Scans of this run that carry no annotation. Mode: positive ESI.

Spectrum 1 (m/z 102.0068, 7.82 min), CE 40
# MAJOR, 25-100%
56.9651, 88.0231
# MINOR, 0-25%
60.0447, 61.0399, 79.0179, 97.0283

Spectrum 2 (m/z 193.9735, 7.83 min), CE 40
# MAJOR, 25-100%
135.0441
# MINOR, 0-25%
73.5265, 79.7391, 94.6746, 100.3167, 107.0491

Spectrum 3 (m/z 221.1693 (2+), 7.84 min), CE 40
# MAJOR, 25-100%
58.0655, 102.0910, 123.1165
# MINOR, 0-25%
55.2615, 59.8087, 64.8762, 65.1639, 65.6755, 72.6121, 81.0698, 84.0812, 89.5241, 114.4204, 130.0656, 258.1713, 260.1244, 297.8695, 302.1972

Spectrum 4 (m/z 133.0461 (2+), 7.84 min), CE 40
# MAJOR, 25-100%
89.0019, 98.0073
# MINOR, 0-25%
56.9651, 76.5151, 77.0129, 86.0179, 86.0966, 87.5173, 88.5208, 97.0091, 97.0285, 98.5080, 99.0060, 107.0128, 117.9594, 118.9672, 135.9698, 193.5741

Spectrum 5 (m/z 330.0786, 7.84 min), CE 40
# MAJOR, 25-100%
56.9651, 172.9424, 190.9533, 284.0467
# MINOR, 0-25%
76.1100, 154.9319, 195.9580, 208.9639, 213.9697, 292.1648

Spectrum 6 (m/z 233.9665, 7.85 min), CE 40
# MAJOR, 25-100%
84.9601, 165.9130, 185.8739

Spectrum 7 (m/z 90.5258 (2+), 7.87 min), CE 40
# MAJOR, 25-100%
56.9651, 67.5101, 76.5151
# MINOR, 0-25%
58.5049, 70.8152, 79.0177, 85.5206, 88.0233, 97.0288, 177.0322

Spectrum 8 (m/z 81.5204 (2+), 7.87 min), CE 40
# MAJOR, 25-100%
56.9650, 67.5101, 76.5152
# MINOR, 0-25%
52.3594, 58.5050, 71.0293, 85.5206, 124.9897

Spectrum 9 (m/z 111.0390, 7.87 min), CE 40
# MAJOR, 25-100%
56.9651, 87.0040, 88.0230, 96.0095
# MINOR, 0-25%
60.0448, 72.9372, 77.0127, 77.9986, 79.0180, 86.0183, 86.8815, 88.0044, 89.0022, 90.9477, 97.0096, 97.0285, 108.9586

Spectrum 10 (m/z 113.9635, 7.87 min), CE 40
# MAJOR, 25-100%
71.0291, 80.0344
# MINOR, 0-25%
62.0239, 69.0700, 72.9371, 73.0470, 90.9477, 91.0574, 100.0243, 108.9585

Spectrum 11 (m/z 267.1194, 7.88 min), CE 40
# MAJOR, 25-100%
54.0641, 80.0463, 192.9106, 263.7243, 267.1205

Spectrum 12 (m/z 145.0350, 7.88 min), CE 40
# MAJOR, 25-100%
97.0077, 122.0191
# MINOR, 0-25%
56.9651, 60.9867, 62.9294, 78.9969, 84.9597, 99.0033, 102.9700, 120.9807, 121.9660, 145.0355

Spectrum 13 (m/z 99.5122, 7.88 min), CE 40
# MAJOR, 25-100%
56.9651, 87.0040, 88.0229
# MINOR, 0-25%
64.0100, 79.0179

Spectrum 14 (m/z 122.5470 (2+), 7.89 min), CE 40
# MAJOR, 25-100%
56.9650, 67.5099, 76.5152, 79.0179, 88.0231
# MINOR, 0-25%
58.5047, 70.0125, 79.5196, 85.5205, 88.5248, 90.5258, 97.0285, 99.5309

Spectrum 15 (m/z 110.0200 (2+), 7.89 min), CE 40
# MAJOR, 25-100%
87.0040, 96.0094, 113.9634
# MINOR, 0-25%
56.9651, 66.4908, 72.9372, 76.5151, 77.9987, 85.5206, 86.0067, 86.5058, 87.5058, 88.0039, 88.0232, 90.9475, 97.0093, 98.5121, 131.9740

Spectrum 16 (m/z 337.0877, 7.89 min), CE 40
# MAJOR, 25-100%
69.8006, 337.0881
# MINOR, 0-25%
50.7783, 77.2867, 80.5456, 90.1947, 177.0165

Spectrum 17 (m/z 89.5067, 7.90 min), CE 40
# MAJOR, 25-100%
56.9651
# MINOR, 0-25%
55.0546, 72.0444, 72.0807, 72.9372, 74.9757, 79.0178, 87.0039

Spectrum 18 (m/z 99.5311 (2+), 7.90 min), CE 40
# MAJOR, 25-100%
56.9650, 67.5100, 76.5150, 85.5206, 87.0041, 88.0232
# MINOR, 0-25%
74.7320, 77.0129, 79.0180, 96.0090, 97.0290, 102.1141, 113.9635, 130.8912, 131.9742, 151.9636, 162.4111, 181.7353

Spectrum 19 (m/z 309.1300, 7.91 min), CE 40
# MAJOR, 25-100%
51.1940, 54.3820, 123.7611, 184.2426, 198.2409, 250.4015, 269.3430, 309.1285

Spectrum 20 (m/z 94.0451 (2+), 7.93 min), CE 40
# MAJOR, 25-100%
71.0291, 80.0344
# MINOR, 0-25%
50.5162, 59.5213, 60.0218, 62.0240, 68.5265, 71.5298, 72.0279, 77.5319, 80.5351, 81.0332, 82.5371, 89.0397, 91.5425, 100.0243, 118.0350

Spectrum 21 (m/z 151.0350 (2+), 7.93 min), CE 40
# MAJOR, 25-100%
56.9650, 68.9522, 86.9926, 91.0542, 100.0244, 105.0034, 118.0343, 122.0194, 123.0135, 128.0189, 146.0297, 172.9521
# MINOR, 0-25%
88.0041, 97.0096, 99.0028, 99.5124, 116.4813, 190.9620

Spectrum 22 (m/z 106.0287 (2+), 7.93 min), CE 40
# MAJOR, 25-100%
64.9548, 71.5050, 80.5102, 92.0183
# MINOR, 0-25%
50.8102, 51.1198, 61.1751, 68.0260, 75.0354, 78.9222, 87.6313, 97.5615, 100.2197, 104.2977, 117.2421, 117.4519, 120.8489, 203.5034

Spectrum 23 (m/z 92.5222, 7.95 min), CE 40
# MAJOR, 25-100%
60.9580
# MINOR, 0-25%
52.5848, 55.3422, 59.4274, 64.1469, 69.5064, 78.5118

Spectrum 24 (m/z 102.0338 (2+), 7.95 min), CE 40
# MAJOR, 25-100%
56.9651, 67.5100, 76.5151, 79.0180, 88.0231
# MINOR, 0-25%
58.5049, 60.0448, 85.5205, 97.0286

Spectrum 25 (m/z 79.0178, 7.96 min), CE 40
# MAJOR, 25-100%
56.9651, 67.5100, 76.5151
# MINOR, 0-25%
58.5046, 60.0444, 61.0395, 64.6192

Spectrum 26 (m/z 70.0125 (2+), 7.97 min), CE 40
# MAJOR, 25-100%
56.9649, 61.1465, 91.8089, 92.0825, 103.4528, 110.9342

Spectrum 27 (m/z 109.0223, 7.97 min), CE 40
# MAJOR, 25-100%
87.0040, 96.0094
# MINOR, 0-25%
72.9372, 77.9987, 86.0065, 90.9477

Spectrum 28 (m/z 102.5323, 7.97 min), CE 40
# MAJOR, 25-100%
56.9651, 88.0231
# MINOR, 0-25%
61.0398, 70.0125, 79.0179, 97.0285

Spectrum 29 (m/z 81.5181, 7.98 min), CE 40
# MAJOR, 25-100%
56.9651
# MINOR, 0-25%
54.0342, 65.9573, 71.0291, 79.0179

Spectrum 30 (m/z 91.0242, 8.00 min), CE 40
# MAJOR, 25-100%
56.9651, 67.5101, 76.5152
# MINOR, 0-25%
58.5046, 79.0180, 85.5203, 88.0229

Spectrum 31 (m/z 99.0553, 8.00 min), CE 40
# MAJOR, 25-100%
56.9650, 87.0040
# MINOR, 0-25%
63.0463, 66.9236, 72.9373, 96.0095, 99.0552

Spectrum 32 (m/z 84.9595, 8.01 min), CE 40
# MAJOR, 25-100%
56.0497, 56.9651, 68.0245, 84.9597
# MINOR, 0-25%
68.9321

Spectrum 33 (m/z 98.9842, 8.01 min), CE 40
# MAJOR, 25-100%
56.9651, 87.0041, 98.9841
# MINOR, 0-25%
79.0176, 96.0096

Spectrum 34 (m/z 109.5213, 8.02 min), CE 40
# MAJOR, 25-100%
87.0040
# MINOR, 0-25%
72.9371, 77.9986, 86.0066, 90.9477, 96.0095

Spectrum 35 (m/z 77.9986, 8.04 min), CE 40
# MAJOR, 25-100%
56.9652, 60.0447, 67.5100
# MINOR, 0-25%
59.7942

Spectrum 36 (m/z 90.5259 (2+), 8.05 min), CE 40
# MAJOR, 25-100%
56.9651, 67.5100, 76.5151
# MINOR, 0-25%
51.6093, 55.8671, 58.5046, 79.0174, 85.5206, 88.0229, 107.1924, 125.7107, 141.5892

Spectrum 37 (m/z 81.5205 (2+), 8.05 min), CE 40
# MAJOR, 25-100%
56.9651, 67.5099, 76.5151
# MINOR, 0-25%
62.4874, 70.4346, 129.4687, 132.2888, 141.7195

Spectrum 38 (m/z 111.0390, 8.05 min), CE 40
# MAJOR, 25-100%
56.9651, 87.0041
# MINOR, 0-25%
58.9488, 60.0446, 72.9372, 77.0127, 79.0180, 86.0179, 88.0040, 88.0231, 90.9481, 96.0095, 97.0096, 97.9916, 108.9580

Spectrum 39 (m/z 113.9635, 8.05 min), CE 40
# MAJOR, 25-100%
71.0291, 80.0344
# MINOR, 0-25%
62.0237, 72.9371, 73.0469, 90.9474, 91.0009, 91.0573, 100.0243, 108.9584

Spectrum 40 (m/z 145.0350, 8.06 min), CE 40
# MAJOR, 25-100%
97.0077, 122.0192
# MINOR, 0-25%
56.9651, 60.9865, 62.9293, 78.9971, 84.9597, 99.0032, 102.9704, 120.9807, 121.9661

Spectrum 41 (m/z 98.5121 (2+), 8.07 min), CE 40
# MAJOR, 25-100%
56.9650, 76.5150, 87.0040, 96.0095, 113.9639, 131.9739
# MINOR, 0-25%
57.0452, 57.0531, 67.5100, 71.0494, 72.0445, 72.9373, 79.0180, 85.5206, 88.0229, 90.9477, 108.9585, 116.9949

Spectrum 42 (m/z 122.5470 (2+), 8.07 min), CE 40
# MAJOR, 25-100%
56.9650, 67.5099, 76.5150, 79.0179, 88.0231
# MINOR, 0-25%
58.5047, 70.0126, 74.9754, 79.5197, 85.5205, 88.5249, 90.5258, 97.0285, 99.5309

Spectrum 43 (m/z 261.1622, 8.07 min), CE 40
# MAJOR, 25-100%
53.3067, 72.0445, 88.0191, 107.4864, 112.6768, 135.3200, 200.5913

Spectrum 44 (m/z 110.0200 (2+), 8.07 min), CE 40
# MAJOR, 25-100%
87.0040, 96.0095, 113.9635
# MINOR, 0-25%
56.9651, 72.9372, 76.5150, 77.9988, 85.5205, 86.0065, 86.5058, 87.5055, 88.0039, 88.0231, 90.9477, 97.0096, 98.5121, 131.9740

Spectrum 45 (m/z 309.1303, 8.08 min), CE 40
# MAJOR, 25-100%
309.1306
# MINOR, 0-25%
74.0354, 77.5945, 108.2594, 293.6217

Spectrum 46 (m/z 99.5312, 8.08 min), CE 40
# MAJOR, 25-100%
56.9651, 87.0040
# MINOR, 0-25%
58.0061, 72.9370, 86.0179, 88.0235

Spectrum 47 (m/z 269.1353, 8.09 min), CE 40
# MAJOR, 25-100%
70.9962, 123.0418, 127.0671, 128.0410, 181.0840, 269.1342

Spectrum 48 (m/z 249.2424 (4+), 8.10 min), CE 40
# MAJOR, 25-100%
77.7008, 78.3052, 85.6532, 88.6002, 91.5387, 108.5415, 140.1433, 155.9750, 203.9377, 226.9530, 231.8754, 325.6230, 358.3494, 414.5651, 811.7962

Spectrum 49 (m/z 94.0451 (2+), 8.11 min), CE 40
# MAJOR, 25-100%
71.0291, 80.0344
# MINOR, 0-25%
50.5162, 59.5213, 62.0239, 68.5265, 71.5298, 72.0280, 80.5350, 81.0329, 82.5370, 89.0397, 100.0243, 118.0349

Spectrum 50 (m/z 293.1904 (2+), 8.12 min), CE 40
# MAJOR, 25-100%
81.0697, 102.0913, 193.1391, 202.1066, 386.6846, 546.1392, 581.6173
# MINOR, 0-25%
54.8778, 67.2307, 68.4216, 79.9367, 85.6498, 93.1514, 145.0498, 161.8273, 310.7592

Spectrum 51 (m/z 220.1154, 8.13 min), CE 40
# MAJOR, 25-100%
146.0934
# MINOR, 0-25%
75.0300, 144.0811, 145.0853, 147.0972, 220.1169

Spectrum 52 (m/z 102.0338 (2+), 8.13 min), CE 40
# MAJOR, 25-100%
56.9651, 67.5101, 76.5151, 79.0177, 88.0232
# MINOR, 0-25%
58.5049, 60.0448, 61.0398, 85.5206, 97.0285

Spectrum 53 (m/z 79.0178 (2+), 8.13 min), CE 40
# MAJOR, 25-100%
56.9651, 67.5101, 76.5152
# MINOR, 0-25%
50.8589, 54.5752, 55.9346, 58.5051, 58.6454, 60.0447, 72.5512, 88.0229, 88.6065, 110.8153, 118.5769, 133.2065, 136.4092

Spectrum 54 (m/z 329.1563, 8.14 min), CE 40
# MAJOR, 25-100%
123.0413, 124.0874, 187.9628, 329.1541
# MINOR, 0-25%
184.8109

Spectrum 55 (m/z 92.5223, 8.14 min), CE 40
# MAJOR, 25-100%
60.9580, 78.5117
# MINOR, 0-25%
53.2159, 69.5064, 76.0326

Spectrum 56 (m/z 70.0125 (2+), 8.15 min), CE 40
# MAJOR, 25-100%
50.8056, 56.9651, 66.1621, 76.6973, 87.7693

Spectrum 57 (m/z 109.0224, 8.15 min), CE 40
# MAJOR, 25-100%
87.0040
# MINOR, 0-25%
72.9372, 77.9987, 86.0065, 90.9477, 95.0117, 96.0094

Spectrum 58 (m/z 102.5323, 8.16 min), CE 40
# MAJOR, 25-100%
56.9651, 88.0231
# MINOR, 0-25%
60.0447, 61.0399, 79.0179, 97.0285

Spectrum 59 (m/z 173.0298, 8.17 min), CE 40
# MAJOR, 25-100%
99.0032, 122.0192, 148.9768, 150.0142
# MINOR, 0-25%
56.9651, 67.0544, 71.9295, 72.9372, 89.9398, 90.9034, 97.0078, 107.9504, 125.9607, 130.9662, 132.0035, 146.0601, 149.9406, 167.9510

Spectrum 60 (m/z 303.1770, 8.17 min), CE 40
# MAJOR, 25-100%
55.9875, 84.9600, 164.9438, 224.0446, 303.1770

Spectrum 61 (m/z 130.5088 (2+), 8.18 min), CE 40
# MAJOR, 25-100%
87.0040, 96.0094, 97.0096
# MINOR, 0-25%
56.9651, 67.5100, 72.9372, 76.5151, 77.9988, 85.5206, 87.5058, 88.0042, 88.0231, 97.0284, 98.5120, 106.0144, 113.9634, 115.9640, 133.9747

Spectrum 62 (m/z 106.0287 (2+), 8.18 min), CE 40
# MAJOR, 25-100%
64.9548, 80.5102, 92.0179
# MINOR, 0-25%
53.1087, 71.5045, 80.5849, 99.4476, 176.6175

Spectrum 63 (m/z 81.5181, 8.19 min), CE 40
# MAJOR, 25-100%
56.9651
# MINOR, 0-25%
53.0390, 54.0339, 68.0116

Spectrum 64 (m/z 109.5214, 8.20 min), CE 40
# MAJOR, 25-100%
87.0040
# MINOR, 0-25%
72.9371, 77.9987, 86.0065, 90.9475, 96.0094

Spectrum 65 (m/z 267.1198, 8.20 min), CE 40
# MAJOR, 25-100%
267.1198
# MINOR, 0-25%
92.0764, 124.8853, 136.0500, 179.1047, 209.0794

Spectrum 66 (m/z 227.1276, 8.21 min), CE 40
# MAJOR, 25-100%
84.9597
# MINOR, 0-25%
55.9347, 61.9282, 69.0965, 92.0829, 102.9705, 117.9794, 163.0033, 181.9503, 202.9469

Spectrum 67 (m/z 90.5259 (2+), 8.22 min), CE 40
# MAJOR, 25-100%
56.9651, 67.5101, 76.5152
# MINOR, 0-25%
58.5049, 79.0180, 85.5206, 88.0235, 108.3578, 118.3575, 154.8167

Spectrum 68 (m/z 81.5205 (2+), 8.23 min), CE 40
# MAJOR, 25-100%
56.9651, 67.5101, 76.5151
# MINOR, 0-25%
50.5123, 58.5048, 68.5267, 102.6349, 122.4460

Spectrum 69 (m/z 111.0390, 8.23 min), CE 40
# MAJOR, 25-100%
56.9650, 87.0040, 96.0094
# MINOR, 0-25%
72.9370, 77.0127, 78.0333, 79.0177, 86.0180, 88.0042, 88.0232, 97.0096, 97.0285, 108.9584

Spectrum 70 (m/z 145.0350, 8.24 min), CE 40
# MAJOR, 25-100%
97.0077, 121.9660, 122.0191
# MINOR, 0-25%
56.9651, 60.9867, 62.9294, 78.9969, 81.0144, 84.9597, 99.0035, 102.9704, 145.0345

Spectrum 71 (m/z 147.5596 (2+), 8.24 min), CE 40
# MAJOR, 25-100%
56.9651, 86.0965, 123.9639, 124.0154, 224.0814
# MINOR, 0-25%
64.9275, 97.0075, 112.5442, 127.0963, 128.1070, 142.0261, 158.0484, 160.0640, 176.0589, 178.0755, 179.1628, 188.0595, 206.0700

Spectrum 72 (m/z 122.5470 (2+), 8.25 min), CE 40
# MAJOR, 25-100%
56.9650, 67.5100, 76.5152, 79.0179, 88.0231
# MINOR, 0-25%
58.5047, 70.0126, 79.5198, 85.5206, 88.5249, 90.5259, 97.0285, 99.5310

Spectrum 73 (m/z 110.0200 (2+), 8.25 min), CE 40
# MAJOR, 25-100%
87.0040, 96.0095, 113.9634
# MINOR, 0-25%
56.9652, 72.9371, 76.5150, 77.9986, 85.5205, 87.5055, 88.0232, 90.9476, 97.0095, 98.5121, 131.9740

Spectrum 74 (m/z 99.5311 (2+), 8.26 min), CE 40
# MAJOR, 25-100%
56.9651, 76.5152
# MINOR, 0-25%
65.5575, 67.5098, 72.4698, 74.9945, 79.0179, 85.5206, 87.0040, 88.0228, 101.4533, 109.4488, 113.9633, 115.0214, 131.9741, 136.8968, 152.7737, 158.0239

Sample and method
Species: Canis lupus familiaris
Mass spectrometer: Thermo Q Exactive Orbitrap
Material: serum
Sample: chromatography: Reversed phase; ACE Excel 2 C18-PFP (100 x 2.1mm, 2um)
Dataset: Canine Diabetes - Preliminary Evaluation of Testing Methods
